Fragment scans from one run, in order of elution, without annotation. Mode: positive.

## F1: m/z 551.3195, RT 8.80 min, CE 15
551.322=100
522.292=25
517.794=14
515.207=20
426.743=13
355.161=14
354.986=84
305.121=15
252.880=14
112.128=19

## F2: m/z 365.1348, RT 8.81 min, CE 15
365.138=71
327.079=43
310.306=39
284.149=49
243.098=100
225.109=39
200.107=76
158.085=43
157.863=86
152.983=43

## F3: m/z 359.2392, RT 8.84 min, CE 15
359.239=100
330.190=4
313.160=6
251.055=7
246.870=4
239.083=9
184.885=11
184.048=5
171.061=6
133.065=5

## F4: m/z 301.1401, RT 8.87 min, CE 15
294.924=9
290.752=9
282.108=11
212.239=12
206.090=13
165.901=100
164.120=10
158.110=19
117.936=12
110.913=11

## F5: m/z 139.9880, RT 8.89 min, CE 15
115.057=100

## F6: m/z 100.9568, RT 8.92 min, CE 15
100.035=100

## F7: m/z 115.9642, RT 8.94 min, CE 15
109.779=100

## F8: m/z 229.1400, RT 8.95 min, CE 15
229.143=65
215.136=100
201.045=67
188.140=71
174.102=62
173.110=64
172.114=60
157.099=82
116.052=58
100.954=68

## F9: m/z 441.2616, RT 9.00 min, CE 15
441.263=100
411.651=50
406.351=58
384.694=60
326.842=84
252.210=55
215.218=52
133.847=47
130.947=52
101.012=46

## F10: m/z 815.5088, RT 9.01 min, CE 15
815.508=100
746.173=2
729.403=2
676.225=2
660.595=2
618.492=3
499.607=2
477.904=2
435.692=3
375.051=2

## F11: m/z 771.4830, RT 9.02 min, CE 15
771.483=100
768.041=2
742.338=3
705.759=1
702.631=2
688.207=1
677.812=1
586.051=1
507.280=2
226.841=1

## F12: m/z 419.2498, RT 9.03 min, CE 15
316.175=56
309.184=37
293.140=27
288.150=37
264.152=33
250.114=28
227.199=33
222.836=30
173.151=28
171.810=100

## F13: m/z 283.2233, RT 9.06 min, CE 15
283.222=100
279.952=49
272.959=57
255.227=57
243.280=53
210.079=51
156.953=60
129.839=47
109.894=69
100.981=61

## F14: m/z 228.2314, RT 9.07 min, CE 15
228.232=100
201.094=21
189.058=32
170.071=22
163.890=22
159.093=26
145.052=31
143.069=22
135.059=22
128.059=22

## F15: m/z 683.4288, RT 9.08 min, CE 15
683.428=100
657.504=4
652.942=4
643.320=5
636.833=5
539.916=4
426.788=4
424.360=7
423.180=5
214.013=4

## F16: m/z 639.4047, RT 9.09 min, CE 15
639.403=100
579.685=8
483.671=6
423.170=5
310.923=5
281.829=4
246.063=6
183.814=5
134.019=4
105.071=7

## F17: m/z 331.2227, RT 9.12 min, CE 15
331.225=100
289.000=17
233.115=21
218.915=23
207.956=27
171.987=18
171.146=19
131.055=17
125.987=29
104.074=19

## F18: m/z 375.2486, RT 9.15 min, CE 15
375.248=100
336.194=7
330.207=11
249.109=9
213.112=9
183.014=8
164.930=8
115.016=12

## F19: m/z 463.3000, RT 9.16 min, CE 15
463.302=100
425.933=11
425.219=18
425.206=8
372.762=12
235.084=11
206.955=10
184.888=23
174.940=9
162.987=12

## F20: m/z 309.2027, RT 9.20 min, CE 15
249.876=67
239.066=100
231.204=79
212.844=88
166.135=74
160.876=80
142.025=82
141.900=85
126.877=85
115.844=92

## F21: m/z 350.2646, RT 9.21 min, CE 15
350.267=24
342.045=18
312.321=22
309.202=52
305.259=33
304.262=100
304.255=40
278.703=26
262.293=30
166.902=15

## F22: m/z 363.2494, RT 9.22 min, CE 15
363.244=59
307.151=51
279.926=76
276.106=78
248.100=100
243.102=51
216.969=65
194.959=95
192.112=95
151.005=76

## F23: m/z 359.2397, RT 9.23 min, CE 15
359.244=100
354.782=9
326.839=14
285.221=15
245.763=7
242.306=10
240.268=15
166.089=7
128.059=8
126.984=9

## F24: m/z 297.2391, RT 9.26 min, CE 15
297.242=37
297.237=100
289.739=55
217.927=51
217.134=39
193.101=33
182.858=33
174.025=29
152.956=29
105.068=28

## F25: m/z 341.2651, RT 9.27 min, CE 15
341.266=100
301.073=6
291.129=5
286.092=4
240.181=4
231.082=4
227.087=3
191.048=4
149.907=6
112.077=4

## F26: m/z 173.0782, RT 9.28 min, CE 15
158.063=45
144.066=41
139.097=53
136.085=51
132.085=99
132.079=60
131.069=57
121.090=100
106.030=65
105.042=67

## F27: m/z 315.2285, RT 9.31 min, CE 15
315.228=100
276.167=68
204.115=52
195.005=76
188.141=92
186.126=47
179.074=53
154.971=55
109.064=55
104.058=45

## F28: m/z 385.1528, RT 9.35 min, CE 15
375.709=24
349.024=19
340.263=17
270.157=18
234.183=18
210.083=19
185.915=28
184.890=100
182.893=18
177.120=24

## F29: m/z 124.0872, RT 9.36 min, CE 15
124.316=75
124.090=98
124.085=100

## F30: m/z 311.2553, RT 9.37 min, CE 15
311.259=100
301.117=31
291.129=23
259.126=32
231.987=23
208.062=24
184.889=36
162.130=23
156.099=27
134.062=40

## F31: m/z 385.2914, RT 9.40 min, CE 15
385.291=100
358.296=2
337.031=1
330.171=1
327.874=1
248.946=1
208.822=1
184.891=2
159.209=2
133.118=1

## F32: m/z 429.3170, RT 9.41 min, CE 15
429.319=100
414.989=3
381.835=4
370.177=3
311.292=4
283.255=3
254.780=4
238.126=6
215.064=4
121.030=3

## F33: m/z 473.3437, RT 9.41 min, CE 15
473.339=100
402.269=9
379.739=9
309.938=8
306.745=11
281.000=14
253.143=9
209.105=10
200.863=10
135.004=20

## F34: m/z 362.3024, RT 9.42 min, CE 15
345.151=59
324.224=100
320.374=98
297.113=78
262.997=83
226.162=59
189.060=67
184.889=78
171.207=83
119.075=67

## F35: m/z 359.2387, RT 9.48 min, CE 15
359.237=100
344.388=12
280.026=6
276.012=7
265.272=6
240.921=7
240.265=6
209.252=6
156.096=6
140.004=7

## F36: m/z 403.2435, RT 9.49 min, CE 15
403.243=100
391.139=13
359.160=17
341.365=9
283.264=31
247.095=14
201.859=9
184.884=9
135.008=9
119.888=9

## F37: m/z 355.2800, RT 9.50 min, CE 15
355.279=100
341.213=18
272.237=14
244.193=21
238.134=16
186.057=22
170.967=21
166.925=13
159.834=20
144.082=16

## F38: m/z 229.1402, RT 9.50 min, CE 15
229.142=100
184.080=94
174.093=75
169.078=54
161.109=81
149.110=64
149.083=77
148.088=79
132.079=60
119.035=67

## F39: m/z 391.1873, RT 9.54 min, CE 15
391.188=100
375.786=2
231.170=2
223.001=8
169.988=2
150.984=2
150.979=2
138.932=2
138.091=2
116.090=2

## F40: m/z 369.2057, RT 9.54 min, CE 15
369.207=72
333.169=30
327.223=100
308.289=24
300.695=42
298.136=23
236.076=25
172.994=36
168.144=24
142.983=27

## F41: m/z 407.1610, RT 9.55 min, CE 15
369.116=39
368.866=82
364.367=78
343.122=46
294.180=55
277.082=43
272.703=45
267.105=57
199.169=100
156.041=69

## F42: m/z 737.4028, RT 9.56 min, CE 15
737.394=77
717.209=67
676.658=91
671.704=91
655.249=100
622.902=67
450.249=95
314.056=77
216.838=95
121.066=79

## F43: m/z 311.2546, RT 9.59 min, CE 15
311.255=100
231.924=5
222.975=8
188.042=5
169.182=7
131.165=7
130.067=5
123.071=6
119.009=5
108.124=7

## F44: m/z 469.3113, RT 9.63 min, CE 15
469.310=100
397.296=17
353.070=12
343.125=14
292.847=12
257.014=11
203.083=11
200.861=29
177.012=15
165.042=12

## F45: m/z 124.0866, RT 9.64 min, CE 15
124.093=93
124.088=100

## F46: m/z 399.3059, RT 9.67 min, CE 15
399.307=100
377.146=2
369.897=2
336.229=3
307.132=3
283.261=6
279.032=2
232.198=2
196.900=3
105.028=2

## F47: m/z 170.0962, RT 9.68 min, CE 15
170.093=93
158.091=29
156.042=33
152.060=100
146.093=33
144.081=26
130.067=69
118.022=29
107.961=56
105.045=31

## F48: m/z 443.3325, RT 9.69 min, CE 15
443.339=28
443.329=100
418.248=5
401.144=4
388.243=4
343.671=3
273.107=6
271.150=5
202.882=4
174.939=4

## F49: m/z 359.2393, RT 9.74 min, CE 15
359.240=100
321.994=3
291.080=4
277.223=5
271.167=3
253.148=3
253.120=4
251.859=3
224.026=3
160.903=3

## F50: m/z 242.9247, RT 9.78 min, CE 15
215.135=50
212.081=74
186.096=67
183.094=55
171.150=52
150.099=76
129.069=59
124.087=100
119.033=60
113.037=83

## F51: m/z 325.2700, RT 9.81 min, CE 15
325.270=100
316.148=19
299.897=17
294.266=18
228.796=14
225.063=17
186.222=13
184.793=30
141.976=14
116.985=15

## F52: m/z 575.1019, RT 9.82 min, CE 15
563.553=75
539.848=59
530.758=52
510.841=57
431.261=54
350.375=100
210.936=57
205.193=62
168.950=57
106.950=51

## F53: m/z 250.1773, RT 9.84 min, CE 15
247.027=97
225.074=90
192.142=100
179.131=66
178.049=76
164.117=90
162.100=68
155.835=97
146.099=66
113.039=85

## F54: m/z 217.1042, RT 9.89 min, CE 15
217.104=92
176.120=48
150.027=43
128.061=51
122.085=29
120.057=31
118.041=33
118.036=35
115.054=100
110.070=30

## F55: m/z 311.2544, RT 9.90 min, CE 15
296.075=83
221.103=58
220.064=52
193.102=52
173.104=92
170.073=100
162.106=50
142.938=50
101.951=52
100.078=77

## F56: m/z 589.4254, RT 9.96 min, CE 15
589.427=100
547.078=21
512.710=39
461.758=18
398.041=15
396.146=20
312.287=21
234.893=17
184.891=32
112.895=26

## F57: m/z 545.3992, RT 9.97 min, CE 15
545.398=100
540.917=4
533.909=3
376.825=3
351.077=2
206.021=3
184.892=3
149.096=2
148.939=4
130.977=4

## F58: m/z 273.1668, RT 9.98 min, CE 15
273.164=100
232.094=28
225.125=35
215.154=23
190.134=17
185.023=21
171.066=27
137.112=34
124.097=17
121.101=18

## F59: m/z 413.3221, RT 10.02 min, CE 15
413.320=100
369.263=12
358.152=7
345.331=7
297.273=15
186.126=6
179.949=11
153.146=11
125.072=7
102.927=8

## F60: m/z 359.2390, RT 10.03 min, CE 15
359.242=100
359.237=48
336.675=4
320.054=4
281.096=4
262.177=3
260.780=4
245.052=4
198.237=6
159.079=3

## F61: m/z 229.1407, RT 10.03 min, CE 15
213.098=62
200.068=100
174.128=81
173.108=72
172.060=62
147.079=87
144.085=64
137.110=64
132.081=87
120.065=64

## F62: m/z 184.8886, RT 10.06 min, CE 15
164.852=51
161.847=55
155.806=37
141.823=47
141.131=35
140.822=51
134.045=33
128.941=70
119.121=35
101.117=100

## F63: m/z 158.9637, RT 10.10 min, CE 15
146.100=85
135.094=33
133.065=29
119.085=58
116.061=54
115.055=100
105.069=54

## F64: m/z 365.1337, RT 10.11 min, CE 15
365.129=100
324.329=99
310.121=59
304.189=46
293.132=57
263.134=62
233.044=48
200.860=59
156.983=44
105.033=48

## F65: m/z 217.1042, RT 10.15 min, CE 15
203.248=100
194.860=64
178.072=40
162.094=47
135.057=79
130.065=40
122.083=59
121.089=55
119.076=72
115.056=47

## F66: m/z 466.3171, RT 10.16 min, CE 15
466.322=100
441.993=41
367.854=38
242.017=38
216.836=33
211.001=32
204.057=43
200.863=34
129.885=49
103.903=68

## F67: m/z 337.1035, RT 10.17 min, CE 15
320.180=49
269.165=37
241.136=31
227.023=31
222.108=47
207.002=29
200.863=100
159.040=37
149.107=51

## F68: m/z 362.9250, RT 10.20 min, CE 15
340.694=66
315.977=71
268.038=100
236.852=59
231.994=62
219.756=59
184.891=71
168.972=57
151.070=65
124.994=75

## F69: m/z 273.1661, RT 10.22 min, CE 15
273.169=100
217.172=12
216.153=12
216.114=14
215.116=15
178.121=12
135.003=16
134.086=14
130.079=13
108.065=19

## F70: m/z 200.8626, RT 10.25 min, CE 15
161.103=44
147.096=53
143.073=68
142.074=62
133.076=87
131.074=100
118.122=49
118.068=55
116.972=68

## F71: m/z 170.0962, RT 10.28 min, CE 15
170.096=100
158.089=46
152.062=57
144.080=92
143.175=49
128.886=52
105.890=44
102.876=45
102.010=62
100.018=45

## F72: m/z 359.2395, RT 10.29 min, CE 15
359.240=100
354.862=7
313.191=10
304.135=13
281.155=6
278.089=6
226.215=7
193.246=6
193.068=8
103.044=7

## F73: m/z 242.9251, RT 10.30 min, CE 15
212.123=32
210.094=28
187.083=19
161.108=23
160.101=23
157.089=45
151.038=30
144.083=30
132.080=60
124.087=100

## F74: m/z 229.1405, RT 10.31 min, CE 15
229.138=100
215.119=65
188.063=39
186.117=84
173.107=63
160.894=61
144.077=100
140.043=45
124.885=82
108.083=73

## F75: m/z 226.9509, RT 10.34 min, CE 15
208.872=52
201.093=44
184.012=44
178.942=44
175.956=48
167.126=49
148.856=45
133.073=100
128.107=74
107.061=47

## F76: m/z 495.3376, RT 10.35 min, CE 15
495.337=100
427.299=5
409.828=8
378.190=5
375.945=7
287.155=5
268.723=6
156.985=7
112.960=5
106.947=6

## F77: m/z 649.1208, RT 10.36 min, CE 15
606.393=53
584.097=34
512.321=31
313.138=45
308.833=29
286.068=34
277.836=44
242.926=100
176.991=35
106.950=47

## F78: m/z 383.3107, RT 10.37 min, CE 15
343.130=65
325.827=35
320.257=43
266.998=53
253.096=37
238.171=100
230.202=35
198.003=37
129.069=45
128.051=47

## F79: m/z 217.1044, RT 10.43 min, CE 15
217.102=100
187.098=39
178.157=32
176.079=35
159.101=71
145.088=40
142.067=47
132.845=60
128.063=29
113.147=40

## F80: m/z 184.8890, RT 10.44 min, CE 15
171.103=41
153.056=82
146.074=47
144.986=44
143.980=47
107.063=100
104.049=91
102.046=71

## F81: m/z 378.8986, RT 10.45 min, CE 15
364.298=20
351.156=22
322.172=28
322.144=17
320.120=58
288.231=17
276.095=49
268.088=17
184.889=100
117.055=16

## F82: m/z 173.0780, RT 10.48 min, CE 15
164.105=71
160.109=100
158.099=90
158.071=73
153.129=76
145.094=72
133.904=73
130.065=98
107.981=66
106.145=78

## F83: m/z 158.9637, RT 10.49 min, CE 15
157.087=72
146.992=57
144.080=93
135.067=39
131.059=100
116.047=48

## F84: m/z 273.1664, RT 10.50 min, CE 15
273.164=100
242.151=14
225.758=12
215.154=18
202.061=13
201.045=17
184.089=22
176.141=16
142.920=15
122.060=11

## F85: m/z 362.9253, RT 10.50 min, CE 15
320.124=53
302.131=37
287.091=23
278.150=23
267.046=29
266.281=47
243.164=24
203.051=42
184.888=26
150.058=100

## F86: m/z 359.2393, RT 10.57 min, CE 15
359.239=100
351.810=4
296.325=4
268.303=3
268.292=3
255.092=3
248.164=3
206.118=4
154.076=4
144.080=2

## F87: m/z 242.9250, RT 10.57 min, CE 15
227.126=62
226.131=86
202.149=79
202.137=57
199.134=62
199.008=57
197.104=76
197.080=71
184.917=57
110.070=100

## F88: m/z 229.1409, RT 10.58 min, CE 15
229.141=39
215.089=38
174.125=51
158.096=100
157.073=58
150.080=28
148.087=38
142.063=45
138.091=30
124.088=56

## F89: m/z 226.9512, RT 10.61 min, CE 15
224.014=85
209.113=73
197.044=100
194.806=66
165.983=69
158.856=53
152.189=58
144.845=68
134.094=73
122.982=49

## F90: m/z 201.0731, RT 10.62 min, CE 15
163.085=54
160.077=70
159.091=39
158.096=37
156.043=65
146.080=46
131.068=33
121.906=46
117.059=100
115.054=41

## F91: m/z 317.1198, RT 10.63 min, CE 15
317.122=100
221.110=15
217.132=13
213.116=17
189.150=21
184.885=13
184.110=10
158.096=8
111.079=11
110.098=8

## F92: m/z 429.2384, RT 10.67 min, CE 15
357.314=40
330.949=57
326.772=48
281.199=63
233.971=61
213.031=36
198.227=48
158.963=100
142.970=45
135.037=35

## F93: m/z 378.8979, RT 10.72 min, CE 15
313.074=54
312.088=60
310.994=54
298.281=100
296.214=77
283.159=89
222.042=63
205.945=65
149.026=66
124.950=46

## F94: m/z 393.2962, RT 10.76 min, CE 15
393.297=100
378.680=64
350.270=42
339.192=58
338.139=44
325.829=51
189.047=47
184.977=46
122.925=42
112.959=49

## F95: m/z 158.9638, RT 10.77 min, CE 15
157.088=32
144.072=36
143.077=57
142.065=34
133.087=45
131.074=43
122.081=100
122.070=34
121.068=82
116.058=43

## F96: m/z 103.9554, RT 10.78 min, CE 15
101.519=100

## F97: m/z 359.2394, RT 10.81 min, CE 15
359.244=60
359.236=100
356.899=32
354.157=15
293.738=21
289.115=19
259.167=24
195.246=15
188.819=15
184.887=15

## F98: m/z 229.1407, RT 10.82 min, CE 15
229.144=97
213.111=71
212.014=87
194.801=100
174.128=92
170.071=66
139.004=84
115.107=66
107.061=69
105.056=58

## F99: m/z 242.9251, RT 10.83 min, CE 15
231.083=61
211.053=57
201.113=59
190.082=70
187.120=63
183.061=65
174.118=65
169.060=61
161.107=76
119.059=100

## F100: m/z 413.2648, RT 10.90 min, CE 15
413.265=97
395.410=56
389.782=67
384.288=64
382.196=47
351.183=55
298.684=56
260.135=100
244.030=48
103.049=63

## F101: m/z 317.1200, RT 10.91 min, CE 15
317.121=100
260.245=41
230.077=47
215.152=30
212.107=25
203.069=27
201.165=26
184.885=23
167.060=45
145.104=32

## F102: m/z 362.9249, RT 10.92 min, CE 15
345.110=74
334.244=30
331.047=40
313.324=60
281.987=58
272.090=36
270.785=100
249.294=28
202.081=70
169.003=32

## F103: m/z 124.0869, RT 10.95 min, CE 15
124.088=100
124.083=27
107.891=33

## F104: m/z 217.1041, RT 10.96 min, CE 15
207.932=44
179.129=43
176.080=81
174.131=43
162.103=100
159.043=44
134.096=45
131.062=67
119.090=56
118.066=42

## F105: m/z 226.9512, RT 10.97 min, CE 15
198.080=56
184.095=72
171.093=44
160.073=58
146.072=50
143.072=100
139.842=58
134.099=42
134.093=61
107.060=53

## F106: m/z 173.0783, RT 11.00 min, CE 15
170.982=87
161.826=74
146.096=50
140.882=59
133.062=57
128.150=67
126.070=54
120.023=100
119.898=52
111.882=54

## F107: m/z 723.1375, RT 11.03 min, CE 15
616.276=91
519.150=65
400.900=84
376.301=65
342.015=79
314.879=86
288.168=100
166.082=67
122.927=75
122.922=90

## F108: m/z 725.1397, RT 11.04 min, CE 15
707.041=85
685.436=59
509.773=72
428.869=50
361.140=54
326.951=100
248.951=76
226.945=96
166.953=57
101.096=48

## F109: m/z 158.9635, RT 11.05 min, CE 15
145.088=45
145.081=83
144.082=100
143.070=45
135.936=27
131.073=37
122.092=49
118.067=37
114.031=39
108.058=55

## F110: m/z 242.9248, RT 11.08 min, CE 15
211.097=100
191.849=75
189.108=61
188.995=69
188.082=73
177.098=75
160.086=95
134.892=61
125.104=90
114.023=66

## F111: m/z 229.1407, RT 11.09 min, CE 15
214.133=69
196.102=59
191.154=61
174.125=100
147.090=75
144.083=51
139.102=53
124.090=55
118.067=55
106.065=63

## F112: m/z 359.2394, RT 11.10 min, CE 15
359.239=100
338.990=7
320.155=7
293.215=10
268.300=9
250.314=9
173.079=6
152.904=5
128.065=9
119.089=7

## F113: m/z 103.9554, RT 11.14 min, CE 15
101.461=100

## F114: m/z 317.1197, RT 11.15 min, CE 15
302.171=100
283.318=92
259.917=50
245.761=50
233.176=92
204.132=94
201.095=53
184.885=56
184.120=72
162.062=47

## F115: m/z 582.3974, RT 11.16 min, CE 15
582.393=100
563.165=46
557.216=37
319.227=50
247.799=32
242.929=73
198.998=34
184.890=32
174.939=54
106.952=46

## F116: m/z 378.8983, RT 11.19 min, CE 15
365.687=57
333.257=79
320.146=50
293.164=79
289.176=93
245.073=86
221.114=86
216.124=93
208.093=100

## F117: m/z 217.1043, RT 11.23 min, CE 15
204.082=93
200.090=68
173.094=56
159.106=90
147.086=53
147.081=62
135.989=54
135.080=88
130.158=66
106.066=100

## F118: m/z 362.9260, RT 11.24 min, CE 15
346.167=100
322.187=39
319.139=75
291.120=34
288.117=41
203.152=34
202.165=48
196.906=34
184.956=52
138.130=36

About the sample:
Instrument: Waters SYNAPT G2-S
